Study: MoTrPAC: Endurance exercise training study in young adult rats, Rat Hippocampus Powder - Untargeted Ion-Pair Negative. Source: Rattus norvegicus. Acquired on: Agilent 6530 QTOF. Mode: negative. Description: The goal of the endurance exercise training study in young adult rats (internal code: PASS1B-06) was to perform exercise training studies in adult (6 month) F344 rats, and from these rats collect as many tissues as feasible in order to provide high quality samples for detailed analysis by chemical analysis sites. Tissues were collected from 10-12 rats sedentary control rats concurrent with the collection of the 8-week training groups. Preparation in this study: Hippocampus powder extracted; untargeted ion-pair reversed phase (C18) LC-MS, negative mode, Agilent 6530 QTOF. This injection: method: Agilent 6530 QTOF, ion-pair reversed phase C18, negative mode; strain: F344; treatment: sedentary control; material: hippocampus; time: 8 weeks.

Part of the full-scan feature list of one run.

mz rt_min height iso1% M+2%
718.074 8.06 1.1e3 - -
447.029 8.08 4.8e3 - -
817.057 8.08 4.4e3 44 -
384.033 8.08 2.8e3 - -
848.036 8.08 1.9e3 - -
867.048 8.08 1.8e3 - -
1196.081 8.08 1.6e3 - -
369.023 8.08 1.5e3 - -
1148.101 8.08 1.4e3 - -
755.066 8.08 1.3e3 - -
1154.111 8.08 1.3e3 - -
1104.118 8.08 1.1e3 - -
542.021 8.08 1.0e3 - -
902.263 8.08 1.0e3 - -
469.010 8.08 9.7e2 - -
1071.128 8.08 9.4e2 - -
852.036 8.08 9.4e2 - -
763.062 8.10 2.6e3 46 -
811.044 8.10 1.3e3 - -
728.116 8.10 1.2e3 - -
845.067 8.10 1.2e3 - -
996.007 8.10 1.1e3 - -
918.039 8.10 1.0e3 - -
1127.117 8.10 1.0e3 - -
826.050 8.11 1.9e3 - -
911.027 8.11 1.1e3 - -
1062.143 8.11 1.0e3 - -
917.052 8.13 1.9e3 - -
336.016 8.13 1.1e3 - -
854.052 8.13 1.1e3 - -
699.074 8.15 2.9e3 24 -
532.005 8.15 1.1e3 - -
1106.099 8.15 9.8e2 - -
1047.127 8.15 9.6e2 - -
721.056 8.16 1.8e3 - -
743.036 8.16 9.6e2 - -
684.064 8.20 1.2e3 - -
422.998 8.26 1.2e3 - -
134.047 8.31 2.0e3 - -
587.004 8.31 1.0e3 - -
130.945 8.35 2.6e3 - -
505.000 8.36 1.1e3 - -
658.259 8.38 1.5e3 - -
805.984 8.41 2.0e3 - -
966.000 8.41 1.5e3 - -
1062.018 8.43 2.8e3 - -
1037.931 8.43 2.4e3 - -
116.929 8.43 1.5e3 - -
59.015 8.45 3.2e3 - -
835.058 8.48 1.9e3 - -
576.074 8.48 1.7e3 - -
1065.170 8.50 4.0e3 32 -
1056.185 8.50 3.7e3 38 -
889.133 8.50 3.2e3 - -
1081.641 8.50 3.0e3 - -
797.103 8.50 2.4e3 - -
319.038 8.50 2.2e3 - -
67.033 8.50 2.2e3 - -
1082.137 8.50 1.9e3 - -
670.092 8.50 1.9e3 - -
666.102 8.50 1.7e3 - -
751.031 8.50 1.2e3 - -
64.638 8.50 1.2e3 - -
795.063 8.50 1.1e3 - -
62.017 8.50 1.1e3 - -
61.062 8.51 3.6e3 - -
368.038 8.51 2.9e3 - -
91.794 8.51 2.4e3 - -
62.333 8.51 2.4e3 - -
885.626 8.51 2.1e3 - -
63.373 8.51 2.1e3 - -
897.117 8.51 2.0e3 - -
63.615 8.51 1.9e3 - -
793.047 8.51 1.9e3 - -
81.990 8.51 1.7e3 - -
586.048 8.51 1.7e3 - -
707.136 8.51 1.7e3 - -
1013.161 8.51 1.6e3 - -
443.986 8.51 1.5e3 - -
1074.658 8.51 1.5e3 - -
81.750 8.51 1.4e3 - -
889.635 8.51 1.3e3 - -
60.906 8.51 1.2e3 - -
125.940 8.51 1.1e3 - -
64.259 8.51 9.4e2 - -
59.880 8.53 4.2e3 - -
60.010 8.53 4.1e3 - -
587.149 8.53 4.0e3 - -
60.037 8.53 3.5e3 - -
61.114 8.53 3.3e3 - -
61.696 8.53 3.2e3 - -
78.961 8.53 3.2e3 - -
59.802 8.53 2.9e3 - -
79.209 8.53 2.8e3 - -
61.168 8.53 2.8e3 - -
1059.657 8.53 2.8e3 - -
59.853 8.53 2.8e3 - -
62.226 8.53 2.7e3 - -
79.267 8.53 2.6e3 - -
60.065 8.53 2.5e3 - -
89.744 8.53 2.3e3 - -
89.650 8.53 2.2e3 - -
100.807 8.53 2.1e3 - -
80.624 8.53 2.1e3 - -
62.281 8.53 1.9e3 - -
80.446 8.53 1.7e3 - -
91.887 8.53 1.6e3 - -
100.678 8.53 1.6e3 - -
61.273 8.53 1.5e3 - -
1077.186 8.53 1.4e3 - -
126.579 8.53 1.3e3 - -
81.930 8.53 1.3e3 - -
75.220 8.53 1.3e3 - -
62.972 8.53 1.2e3 - -
90.814 8.53 1.2e3 - -
1071.648 8.53 1.2e3 - -
102.042 8.53 1.1e3 - -
126.634 8.53 1.1e3 - -
151.318 8.53 1.1e3 - -
60.865 8.53 1.0e3 - -
51.227 8.53 1.0e3 - -
51.300 8.53 9.8e2 - -
59.909 8.55 3.9e3 - -
60.116 8.55 3.3e3 - -
80.507 8.55 2.8e3 - -
124.244 8.55 2.7e3 - -
61.776 8.55 2.2e3 - -
102.173 8.55 2.0e3 - -
91.700 8.55 1.9e3 - -
60.954 8.55 1.8e3 - -
62.174 8.55 1.8e3 - -
90.719 8.55 1.8e3 - -
62.493 8.55 1.7e3 - -
79.150 8.55 1.7e3 - -
102.107 8.55 1.7e3 - -
79.385 8.55 1.6e3 - -
1054.198 8.55 1.6e3 - -
107.579 8.55 1.5e3 - -
60.825 8.55 1.5e3 - -
124.456 8.55 1.4e3 - -
61.536 8.55 1.4e3 - -
125.797 8.55 1.4e3 - -
126.686 8.55 1.3e3 - -
75.137 8.55 1.2e3 - -
91.839 8.55 1.1e3 - -
884.285 8.55 9.6e2 - -
61.616 8.56 2.7e3 - -
80.565 8.56 2.5e3 - -
61.221 8.56 2.4e3 - -
61.538 8.56 1.8e3 - -
128.930 8.56 1.6e3 - -
61.656 8.56 1.5e3 - -
83.125 8.56 1.4e3 - -
62.385 8.56 1.4e3 - -
749.039 8.56 1.3e3 - -
53.002 8.56 1.2e3 - -
127.432 8.56 1.2e3 - -
80.743 8.56 1.2e3 - -
504.045 8.58 4.0e3 - -
1059.157 8.58 3.9e3 43 -
1070.149 8.58 3.9e3 72 -
1160.139 8.58 3.8e3 35 -
63.454 8.58 3.4e3 - -
63.293 8.58 2.0e3 - -
63.506 8.58 1.6e3 - -
63.345 8.58 1.6e3 - -
809.062 8.58 1.6e3 - -
65.234 8.58 1.5e3 - -
886.126 8.58 1.5e3 - -
104.991 8.58 1.3e3 - -
91.984 8.58 1.3e3 - -
52.854 8.58 1.3e3 - -
51.375 8.58 1.2e3 - -
80.387 8.58 1.2e3 - -
66.376 8.58 1.1e3 - -
1077.177 8.58 1.0e3 - -
1096.103 8.60 4.2e3 53 56
1081.139 8.60 3.9e3 - -
888.633 8.60 3.5e3 - -
794.060 8.60 3.1e3 - -
1182.121 8.60 2.9e3 42 -
896.616 8.60 2.5e3 - -
1092.130 8.60 1.6e3 - -
64.745 8.60 1.5e3 - -
710.119 8.60 1.5e3 - -
66.867 8.60 1.4e3 - -
453.016 8.60 1.4e3 - -
472.085 8.60 1.4e3 - -
93.768 8.60 1.4e3 - -
56.246 8.60 1.3e3 - -
65.395 8.60 1.3e3 - -
54.501 8.60 1.2e3 - -
52.927 8.60 1.2e3 - -
1120.083 8.60 1.1e3 - -
84.509 8.60 1.1e3 - -
65.152 8.60 1.1e3 - -
606.086 8.61 4.4e3 34 -
899.623 8.61 3.7e3 92 -
1084.648 8.61 3.4e3 - -
507.020 8.61 1.6e3 - -
942.113 8.61 1.6e3 75 -
466.012 8.61 1.3e3 - -
815.027 8.61 1.1e3 - -
546.065 8.63 4.9e3 - -
450.041 8.63 4.6e3 23 -
513.037 8.63 3.8e3 33 -
1100.116 8.63 3.5e3 57 34
1163.106 8.63 3.0e3 47 -
526.027 8.63 2.8e3 - -
819.085 8.63 2.3e3 - -
1118.083 8.63 1.9e3 - -
529.003 8.63 1.8e3 - -
461.996 8.63 1.7e3 - -
879.037 8.63 1.5e3 - -
953.145 8.63 1.4e3 - -
568.046 8.63 1.4e3 - -
814.075 8.63 1.4e3 - -
544.000 8.63 1.2e3 - -
509.998 8.63 1.0e3 - -
926.333 8.63 1.0e3 - -
1106.127 8.65 3.6e3 34 -
532.043 8.65 3.6e3 - -
432.036 8.65 2.7e3 - -
535.019 8.65 2.4e3 - -
608.030 8.65 1.9e3 - -
614.048 8.65 1.7e3 - -
611.007 8.65 1.6e3 - -
822.059 8.65 1.4e3 - -
1122.100 8.65 1.4e3 - -
617.022 8.65 1.4e3 - -
937.090 8.65 1.2e3 - -
1191.107 8.65 1.1e3 99 -
771.021 8.65 1.0e3 - -
885.057 8.66 3.1e3 33 -
516.012 8.66 2.7e3 - -
1185.094 8.66 1.9e3 - -
970.033 8.66 1.4e3 - -
920.033 8.66 1.2e3 - -
690.032 8.66 1.1e3 - -
560.257 8.68 1.3e3 - -
1011.311 8.70 2.1e3 52 -
1096.286 8.70 1.1e3 63 -
984.995 8.70 9.8e2 91 -
731.091 8.71 1.1e3 - -
1051.947 8.71 9.9e2 - -
306.077 8.73 1.7e3 - -
628.064 8.75 9.9e2 - -
422.998 8.75 9.7e2 - -
506.157 8.76 3.1e3 - -
685.965 8.76 1.1e3 34 -
666.320 8.76 1.1e3 - -
59.015 8.78 4.0e3 - -
608.101 8.78 9.9e2 - -
600.988 8.81 1.1e3 - -
130.945 8.83 1.5e3 - -
462.066 8.90 1.5e3 - -
484.047 8.90 1.0e3 - -
1036.006 8.91 3.2e3 29 -
645.335 8.91 1.5e3 - -
115.004 8.93 3.1e3 - -
675.108 8.95 1.6e3 - -
528.138 8.96 1.6e3 - -
710.345 8.96 1.1e3 - -
604.282 8.98 4.5e3 24 -
893.158 8.98 1.1e3 - -
577.263 8.98 9.7e2 - -
649.094 9.00 4.9e3 33 -
1002.170 9.00 4.1e3 36 -
962.182 9.00 3.3e3 - -
677.089 9.00 2.0e3 - -
657.107 9.00 1.9e3 - -
671.073 9.00 1.8e3 - -
950.185 9.00 1.6e3 53 -
1024.152 9.00 1.5e3 - -
753.084 9.00 1.3e3 - -
1118.308 9.00 1.3e3 - -
802.313 9.00 1.2e3 - -
306.077 9.01 3.4e3 - -
845.362 9.01 1.4e3 43 28
928.210 9.01 1.4e3 67 -
482.102 9.03 1.7e3 - -
668.068 9.03 1.4e3 - -
507.147 9.03 1.2e3 - -
1090.750 9.05 1.7e3 94 -
652.172 9.06 4.4e3 38 -
275.089 9.06 2.7e3 - -
948.175 9.06 1.5e3 - -
917.217 9.06 1.3e3 83 -
667.064 9.08 3.2e3 - -
261.074 9.08 2.6e3 - -
731.103 9.08 2.0e3 35 -
601.218 9.08 1.8e3 - -
961.205 9.08 1.5e3 - -
939.202 9.08 1.4e3 60 -
931.207 9.08 1.0e3 - -
656.113 9.09 4.2e3 - -
844.359 9.09 2.5e3 - -
303.122 9.09 1.6e3 - -
661.128 9.09 1.5e3 - -
669.061 9.09 1.4e3 - -
1102.247 9.09 1.1e3 - -
651.095 9.09 1.0e3 - -
895.202 9.09 9.7e2 53 -
1007.241 9.11 2.6e3 51 38
773.198 9.11 2.2e3 - -
395.087 9.11 1.7e3 - -
1029.222 9.11 1.7e3 60 -
247.057 9.11 1.5e3 - -
733.051 9.11 1.4e3 - -
1166.275 9.11 1.1e3 65 49
974.203 9.13 1.3e3 - -
881.191 9.14 1.3e3 - -
740.086 9.14 1.3e3 64 -
903.174 9.14 1.2e3 - -
1038.024 9.16 4.6e3 34 -
117.020 9.16 4.4e3 - -
485.102 9.16 2.6e3 - -
397.037 9.16 2.0e3 - -
1097.253 9.16 1.6e3 55 -
762.068 9.16 9.5e2 - -
1148.219 9.18 1.8e3 61 44
279.010 9.18 1.6e3 - -
564.063 9.18 1.1e3 - -
1077.180 9.21 2.4e3 45 -
304.062 9.21 2.2e3 - -
558.052 9.21 9.6e2 - -
1055.197 9.23 4.0e3 42 -
1033.217 9.23 3.1e3 36 69
769.097 9.23 1.9e3 - -
747.103 9.23 1.1e3 - -
866.143 9.24 3.0e3 36 -
632.101 9.24 2.5e3 - -
768.126 9.24 2.1e3 - -
865.118 9.24 1.8e3 - -
557.091 9.24 1.8e3 - -
421.064 9.24 1.7e3 - -
843.135 9.24 1.7e3 - -
676.065 9.24 1.6e3 - -
1099.160 9.24 1.3e3 - -
654.081 9.26 1.7e3 - -
888.123 9.26 1.7e3 - -
443.046 9.26 1.4e3 - -
882.108 9.26 9.6e2 - -
1057.195 9.28 4.3e3 25 -
868.140 9.28 3.3e3 22 -
1079.175 9.28 3.0e3 - -
236.023 9.28 2.8e3 - -
931.134 9.28 1.5e3 - -
754.372 9.28 1.3e3 - -
1101.162 9.28 1.1e3 - -
815.105 9.29 5.0e3 48 -
859.070 9.29 3.6e3 - -
720.101 9.29 2.4e3 - -
717.125 9.29 2.2e3 - -
798.398 9.29 1.8e3 71 -
404.150 9.29 1.6e3 - -
1048.121 9.29 1.6e3 - -
322.045 9.29 1.5e3 - -
795.425 9.29 1.4e3 - -
783.094 9.29 1.3e3 - -
983.183 9.29 1.1e3 - -
842.423 9.29 1.0e3 - -
711.107 9.29 1.0e3 - -
689.048 9.31 4.1e3 26 -
608.315 9.31 3.8e3 - -
1172.377 9.31 2.9e3 86 50
711.030 9.31 2.7e3 - -
820.047 9.31 2.5e3 - -
951.131 9.31 1.8e3 40 -
973.113 9.31 1.2e3 34 -
663.014 9.31 1.2e3 - -
683.168 9.31 1.0e3 - -
798.065 9.33 4.6e3 42 -
672.008 9.33 4.0e3 - -
1133.354 9.33 2.7e3 - -
1197.047 9.33 1.8e3 - -
59.015 9.33 1.6e3 - -
1178.196 9.33 1.1e3 - -
1179.195 9.34 5.0e3 39 -
1175.067 9.34 4.4e3 44 19
133.015 9.34 2.8e3 - -
912.112 9.34 1.5e3 - -
330.045 9.36 3.7e3 - -
1054.020 9.36 1.5e3 - -
787.113 9.38 3.9e3 - -
1177.197 9.38 2.3e3 - -
823.081 9.38 1.9e3 - -
664.971 9.38 1.7e3 - -
953.127 9.38 1.6e3 - -
819.071 9.39 2.5e3 42 -
778.044 9.39 1.9e3 38 -
975.118 9.39 1.6e3 - -
922.079 9.39 1.0e3 - -
643.117 9.41 4.2e3 24 -
994.116 9.43 2.3e3 63 -
506.056 9.43 1.1e3 - -
1142.113 9.43 1.1e3 - -
1022.116 9.44 4.6e3 - -
614.129 9.44 1.6e3 - -
890.138 9.44 1.5e3 34 -
